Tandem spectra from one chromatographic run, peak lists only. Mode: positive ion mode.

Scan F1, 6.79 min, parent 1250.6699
peakList = [(393.238, 10.1), (456.173, 16.7), (504.307, 78.4), (507.318, 46.3), (596.231, 39.5), (614.243, 10.2), (618.387, 23.1), (675.406, 9.9), (709.316, 50.5), (727.326, 26.4), (779.330, 13.3), (790.435, 31.2), (797.343, 19.7), (882.435, 9.3), (892.417, 61.3), (893.418, 15.1), (910.426, 100.0), (911.430, 16.9), (942.638, 17.0), (962.482, 24.3), (968.649, 10.3), (980.651, 9.6), (998.667, 29.4), (1024.681, 18.7), (1028.676, 13.1), (1066.689, 13.0), (1084.701, 87.1), (1085.702, 16.4), (1102.544, 15.6), (1102.712, 94.6), (1103.717, 22.2), (1144.722, 9.4), (1162.733, 13.5), (1205.641, 22.0), (1215.629, 28.0), (1233.637, 20.3)]

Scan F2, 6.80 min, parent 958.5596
peakList = [(177.091, 5.2), (355.311, 4.5), (386.353, 42.9), (387.356, 6.1), (526.437, 33.6), (527.440, 7.2), (652.468, 4.4), (670.479, 16.0), (712.493, 5.6), (730.500, 34.1), (731.505, 6.9), (750.543, 8.7), (810.563, 64.6), (811.565, 15.2), (828.573, 5.7), (854.554, 17.4), (855.553, 4.4), (870.584, 100.0), (871.587, 27.2), (914.573, 47.6), (915.577, 12.7), (958.564, 24.4)]

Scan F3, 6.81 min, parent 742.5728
peakList = [(369.327, 1.8), (386.353, 33.7), (387.356, 3.9), (724.563, 2.1), (742.573, 100.0)]

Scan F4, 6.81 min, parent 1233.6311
peakList = [(295.176, 8.5), (388.370, 8.7), (389.373, 9.6), (393.239, 9.2), (456.173, 17.8), (504.307, 63.6), (507.318, 31.3), (596.231, 33.8), (618.386, 11.0), (709.315, 27.2), (727.327, 13.7), (790.435, 15.8), (797.342, 11.6), (892.417, 31.4), (910.427, 37.1), (962.481, 8.5), (1048.728, 16.6), (1066.739, 25.0), (1092.721, 12.7), (1102.539, 11.5), (1108.749, 21.6), (1110.728, 16.8), (1126.761, 52.8), (1127.763, 23.6), (1128.742, 8.5), (1144.772, 71.8), (1145.775, 27.5), (1152.741, 13.4), (1170.751, 57.2), (1171.753, 26.3), (1188.761, 100.0), (1189.765, 49.1), (1196.733, 11.4), (1205.641, 9.8), (1214.742, 47.0), (1215.745, 20.7)]

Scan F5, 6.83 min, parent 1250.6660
peakList = [(295.177, 10.6), (456.172, 17.4), (504.307, 75.3), (507.318, 40.2), (596.232, 27.6), (618.385, 18.8), (675.407, 11.6), (709.316, 40.5), (727.325, 17.4), (779.331, 11.5), (790.434, 19.4), (892.417, 52.2), (893.412, 13.6), (910.427, 100.0), (911.432, 22.3), (942.637, 13.4), (962.481, 19.1), (980.648, 10.9), (998.666, 38.4), (999.666, 10.4), (1024.681, 21.2), (1028.679, 20.0), (1040.668, 9.8), (1046.678, 12.5), (1066.684, 15.3), (1084.703, 85.6), (1085.698, 14.8), (1102.543, 17.6), (1102.712, 94.1), (1103.720, 19.2), (1144.718, 10.9), (1162.740, 16.8), (1205.635, 13.9), (1215.627, 32.4), (1216.619, 10.0), (1233.630, 15.5)]

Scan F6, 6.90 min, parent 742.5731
peakList = [(369.327, 2.3), (386.353, 34.0), (387.356, 4.1), (460.390, 1.7), (724.562, 2.6), (742.573, 100.0)]

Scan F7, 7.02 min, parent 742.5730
peakList = [(123.081, 1.8), (355.311, 1.5), (369.326, 1.8), (386.353, 32.9), (387.356, 3.4), (724.563, 2.8), (742.573, 100.0)]

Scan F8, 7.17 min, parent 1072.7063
peakList = [(123.080, 4.2), (313.274, 4.6), (386.354, 8.5), (950.680, 20.0), (968.693, 77.4), (969.702, 17.3), (1010.705, 26.4), (1011.709, 10.3), (1028.714, 100.0), (1029.718, 30.8), (1054.694, 17.6), (1055.699, 4.4), (1072.704, 96.3)]

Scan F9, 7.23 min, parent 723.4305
peakList = [(123.080, 4.2), (638.441, 14.5), (656.453, 8.1), (691.403, 88.5), (692.407, 15.3), (723.429, 100.0)]

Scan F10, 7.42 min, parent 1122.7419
peakList = [(950.683, 7.9), (968.693, 61.8), (969.696, 16.9), (1010.703, 10.8), (1028.714, 62.2), (1029.718, 17.8), (1054.694, 9.3), (1060.740, 13.0), (1072.704, 100.0), (1073.708, 31.2), (1078.751, 18.5), (1079.753, 5.1), (1104.729, 5.2), (1122.741, 18.3)]

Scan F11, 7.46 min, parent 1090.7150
peakList = [(950.683, 13.7), (968.693, 100.0), (969.697, 25.4), (1010.704, 16.2), (1028.714, 72.2), (1029.717, 19.3), (1046.726, 4.7), (1054.694, 8.8), (1072.704, 81.9), (1073.708, 27.7)]

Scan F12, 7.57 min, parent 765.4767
peakList = [(733.450, 100.0), (734.453, 23.0), (765.476, 74.4)]

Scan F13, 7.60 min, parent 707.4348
peakList = [(675.408, 100.0), (676.411, 21.4), (707.434, 82.4)]

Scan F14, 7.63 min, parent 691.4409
peakList = [(109.101, 5.9), (123.080, 4.5), (123.117, 4.2), (125.096, 4.5), (149.096, 4.5), (551.503, 35.5), (659.413, 100.0), (660.416, 20.9), (691.441, 79.2)]

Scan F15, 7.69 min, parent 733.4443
peakList = [(701.424, 74.4), (702.428, 16.7), (715.439, 11.8), (715.484, 4.3), (733.445, 100.0)]

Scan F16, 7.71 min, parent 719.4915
peakList = [(577.519, 2.4), (578.522, 2.1), (701.423, 2.2), (719.491, 100.0)]

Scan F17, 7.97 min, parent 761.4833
peakList = [(729.455, 100.0), (730.458, 25.0), (761.490, 54.0)]

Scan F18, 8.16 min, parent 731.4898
peakList = [(591.535, 1.8), (713.482, 18.9), (714.486, 4.2), (731.492, 100.0)]

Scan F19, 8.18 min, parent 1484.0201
peakList = [(125.096, 5.0), (207.138, 4.2), (265.180, 7.4), (321.206, 5.0), (331.227, 6.0), (349.238, 10.5), (389.269, 5.2), (407.279, 10.0), (435.311, 4.2), (449.290, 18.9), (461.326, 12.7), (515.337, 9.7), (621.416, 8.0), (639.426, 21.7), (657.436, 88.0), (658.440, 8.1), (675.447, 100.0), (676.451, 5.2), (742.509, 9.2)]

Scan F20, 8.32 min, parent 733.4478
peakList = [(591.534, 5.0), (592.538, 4.2), (701.424, 100.0), (702.427, 24.8), (733.449, 13.7)]

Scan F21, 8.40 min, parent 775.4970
peakList = [(743.471, 100.0), (744.474, 25.1), (775.499, 24.0)]

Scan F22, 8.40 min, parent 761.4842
peakList = [(729.455, 100.0), (730.458, 23.8), (761.488, 54.3)]

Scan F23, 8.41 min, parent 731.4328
peakList = [(591.536, 4.8), (699.445, 8.3), (713.412, 100.0), (713.468, 34.7), (714.418, 24.6), (714.474, 5.3)]

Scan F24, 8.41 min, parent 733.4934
peakList = [(577.517, 0.6), (591.535, 1.8), (592.538, 1.3), (593.552, 1.0), (701.417, 5.0), (702.425, 1.4), (714.424, 3.3), (714.468, 2.0), (715.430, 2.3), (715.474, 0.9), (733.488, 100.0)]

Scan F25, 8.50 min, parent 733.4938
peakList = [(591.535, 0.5), (592.540, 0.6), (701.417, 0.6), (701.461, 0.8), (715.435, 0.5), (715.476, 0.6), (733.486, 100.0)]

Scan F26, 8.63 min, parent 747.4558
peakList = [(714.465, 0.8), (715.438, 15.7), (716.442, 4.1), (729.454, 1.0), (747.458, 100.0)]

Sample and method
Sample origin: Streptomyces sp.
Acquired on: Q Exactive
Preparation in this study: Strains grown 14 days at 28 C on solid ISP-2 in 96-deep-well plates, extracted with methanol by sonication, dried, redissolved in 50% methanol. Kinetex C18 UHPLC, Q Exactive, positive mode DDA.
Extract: methanol
Medium: ISP-2 agar
Time: 14 days
Method: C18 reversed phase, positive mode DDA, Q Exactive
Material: culture extract
Title: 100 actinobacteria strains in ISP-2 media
